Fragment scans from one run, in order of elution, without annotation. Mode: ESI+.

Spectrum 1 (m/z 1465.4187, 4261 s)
MEDIUM: 350.162 575.650 589.620 736.833 833.828 837.333 841.897 861.967 877.534 894.989 906.945 1042.123 1225.091 1231.302 1297.970 1299.578 1366.569 1404.999 1448.272
STRONG: 851.463 863.025
VERY STRONG: 1447.456

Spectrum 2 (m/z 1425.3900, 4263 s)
MEDIUM: 325.059 327.010 342.081 343.145 356.136 357.145 415.196 504.222 505.295 850.656 851.725 1391.701 1392.552 1408.501 1409.302
STRONG: 341.144 430.125 431.179 503.229 1393.316
VERY STRONG: 355.021 429.135

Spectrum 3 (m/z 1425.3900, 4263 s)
MEDIUM: 296.158 325.121 326.165 327.020 342.073 369.040 415.178 489.146 726.182 823.063 850.663 877.713 1170.396 1392.348 1407.935
STRONG: 341.124 356.235 430.175 504.239
VERY STRONG: 355.064 429.167 503.159

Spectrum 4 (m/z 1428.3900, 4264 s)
MEDIUM: 329.083 358.186 416.090 432.220 433.250 504.301 505.161 506.360 578.299 1410.365
STRONG: 327.105 342.069 343.134 356.190 357.174 503.302 1395.228
VERY STRONG: 341.104 355.156 429.298 430.207 431.244

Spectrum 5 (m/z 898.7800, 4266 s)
WEAK: 271.269 549.611 573.616 576.306 630.323 631.722
MEDIUM: 289.271 341.353 597.585 599.612 601.640 603.667 625.628 627.653 863.887
STRONG: 577.638
VERY STRONG: 575.594 629.617 881.836

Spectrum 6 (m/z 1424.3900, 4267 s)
WEAK: 369.221 430.083 576.656 1169.040 1406.472
MEDIUM: 324.988 327.091 415.073 577.338 821.622 850.515 1390.474 1391.434
STRONG: 341.077 503.176 849.583
VERY STRONG: 355.113 429.160

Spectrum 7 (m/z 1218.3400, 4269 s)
STRONG: 608.669 610.676
VERY STRONG: 609.673

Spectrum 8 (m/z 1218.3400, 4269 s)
STRONG: 608.802 610.717
VERY STRONG: 609.772

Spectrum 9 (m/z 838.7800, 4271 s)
MEDIUM: 524.555 525.574 536.539 537.581 550.594 551.605 563.603 566.582 567.575 577.613 592.676 593.602 820.857 821.868
STRONG: 552.610 553.598 578.610 579.601
VERY STRONG: 538.568 539.548 564.585 565.559

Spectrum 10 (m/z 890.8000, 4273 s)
WEAK: 564.632 565.617 578.663 579.675 602.638 616.599
MEDIUM: 576.615 577.664 592.620 593.641 603.659 617.650 618.676 619.645 855.990 873.188
STRONG: 589.695 604.679 605.646 873.935
VERY STRONG: 590.654 591.635

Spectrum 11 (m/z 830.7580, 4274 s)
WEAK: 184.121 535.674 563.610 578.500 796.000
MEDIUM: 266.295 549.687 561.673 574.717 575.762 577.616 689.726 770.923 772.959 775.030 785.900 794.994 812.240
STRONG: 547.569 813.905
VERY STRONG: 573.575 812.971

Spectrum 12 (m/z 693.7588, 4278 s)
WEAK: 300.358 338.400 617.358 647.807 658.783
MEDIUM: 633.604 675.009
STRONG: 675.953
VERY STRONG: 676.818

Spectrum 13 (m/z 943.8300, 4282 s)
MEDIUM: 577.692 603.571 604.650 605.724 606.721 619.675 620.663 628.764 643.751 644.684 658.809 659.703 660.745 661.667 687.825 883.941 884.924 908.093
STRONG: 908.995 925.091
VERY STRONG: 926.025 926.983

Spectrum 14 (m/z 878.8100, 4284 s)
WEAK: 580.431
MEDIUM: 603.618
STRONG: 577.684 604.629 605.617 861.906
VERY STRONG: 578.628 579.577

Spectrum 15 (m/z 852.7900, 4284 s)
WEAK: 550.609 580.523 607.615
MEDIUM: 551.627 577.620 835.885
STRONG: 553.587
VERY STRONG: 552.610 578.630 579.597

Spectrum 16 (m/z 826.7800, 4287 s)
MEDIUM: 524.583 525.608 554.326 580.683 581.667
STRONG: 551.648
VERY STRONG: 552.650 553.607

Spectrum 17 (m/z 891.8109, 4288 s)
MEDIUM: 535.688 553.711 571.618 572.682 591.790 592.615 594.653 603.672 604.782 605.669 606.763 618.870 857.839 874.367
STRONG: 536.592 554.626 577.684 578.690 875.082 875.981
VERY STRONG: 593.647 619.666

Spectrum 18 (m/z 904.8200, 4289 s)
STRONG: 603.651 887.954
VERY STRONG: 604.658 605.638

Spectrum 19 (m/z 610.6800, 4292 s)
MEDIUM: 592.952
VERY STRONG: 591.890

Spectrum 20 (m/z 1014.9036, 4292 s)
MEDIUM: 402.333 447.453 563.329 598.782 636.707 657.713 682.940 687.404 716.036 737.192 743.977 856.104 871.789 927.189 929.037 968.998
STRONG: 956.043 957.095 998.078 1005.738
VERY STRONG: 955.082 997.153

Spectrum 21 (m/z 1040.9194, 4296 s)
MEDIUM: 533.599 576.702 602.676 716.744 732.972 740.806 741.916 887.205 926.956 928.762 982.115 983.047 983.883 994.395 996.236 1005.826 1006.439 1011.116 1022.340
STRONG: 980.729 1024.175
VERY STRONG: 1023.184

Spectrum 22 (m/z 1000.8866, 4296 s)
MEDIUM: 326.211 522.064 575.545 601.622 603.414 628.783 686.869 701.799 718.785 730.727 753.525 777.939 790.740 804.746 941.964 943.037 947.783 955.386 966.086
STRONG: 984.126 984.917
VERY STRONG: 983.060

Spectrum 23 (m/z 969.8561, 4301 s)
WEAK: 669.775
MEDIUM: 603.730 605.686 629.854 630.781 632.761 633.694 643.616 644.722 657.770 670.805 688.764 714.830 910.304 912.047 913.205 924.199 934.380 935.045 951.187
VERY STRONG: 952.067 953.028

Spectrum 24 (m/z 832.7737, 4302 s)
MEDIUM: 240.298 266.234 355.152 533.663 535.646 537.751 548.634 559.651 561.599 564.790 566.766 772.787 773.831 777.100 796.643 797.811
STRONG: 576.622
VERY STRONG: 549.631 563.733 575.659 814.915 815.920

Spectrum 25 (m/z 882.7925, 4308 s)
WEAK: 573.642 628.585 865.013
MEDIUM: 240.255 597.656 598.557 600.616 601.683 602.651 626.615 627.651 865.914
STRONG: 599.589
VERY STRONG: 625.618

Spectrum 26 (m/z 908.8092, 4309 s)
WEAK: 574.626 598.624 604.647 629.670 654.709 892.007
MEDIUM: 573.563 597.585 600.625 601.605 602.652 603.675 628.636 652.659 653.676
STRONG: 599.623 623.647 624.648 626.625 627.648 651.656
VERY STRONG: 625.640

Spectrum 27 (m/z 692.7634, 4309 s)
WEAK: 153.095 312.368 313.326 674.157
MEDIUM: 370.424 675.042
VERY STRONG: 675.815

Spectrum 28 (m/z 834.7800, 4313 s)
MEDIUM: 356.354 537.573 547.646 550.657 551.590 552.610 565.693 576.707 578.653 771.898 775.081 776.537 790.580
STRONG: 549.651 561.565 575.730 577.645 589.641
VERY STRONG: 535.589 563.548 816.918 817.922

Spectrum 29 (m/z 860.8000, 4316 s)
MEDIUM: 240.280 323.314 537.697 563.639 579.669 587.646 591.650 601.687 605.795 825.970 842.390
STRONG: 561.659 575.610 576.672 578.662 602.628 604.705 843.053
VERY STRONG: 577.594 589.735 603.635 843.945

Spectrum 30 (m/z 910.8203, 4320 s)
WEAK: 587.728 603.711 624.625 629.659 892.031
MEDIUM: 266.309 563.617 589.666 611.667 625.740 626.762 628.651 652.690 653.679 893.019
STRONG: 893.943
VERY STRONG: 627.655

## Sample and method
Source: Homo sapiens
Acquired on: LTQ Orbitrap Velos
Study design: Primary human airway epithelial cells were infected with icMERS-CoV or mock-infected and collected over a time course (0 to 48 h) for lipidomics. The design allows comparison of infected versus mock cells at matched time points.
Treatment: mock infection
Material: primary human airway epithelial cells
Time: 36 h
Extract: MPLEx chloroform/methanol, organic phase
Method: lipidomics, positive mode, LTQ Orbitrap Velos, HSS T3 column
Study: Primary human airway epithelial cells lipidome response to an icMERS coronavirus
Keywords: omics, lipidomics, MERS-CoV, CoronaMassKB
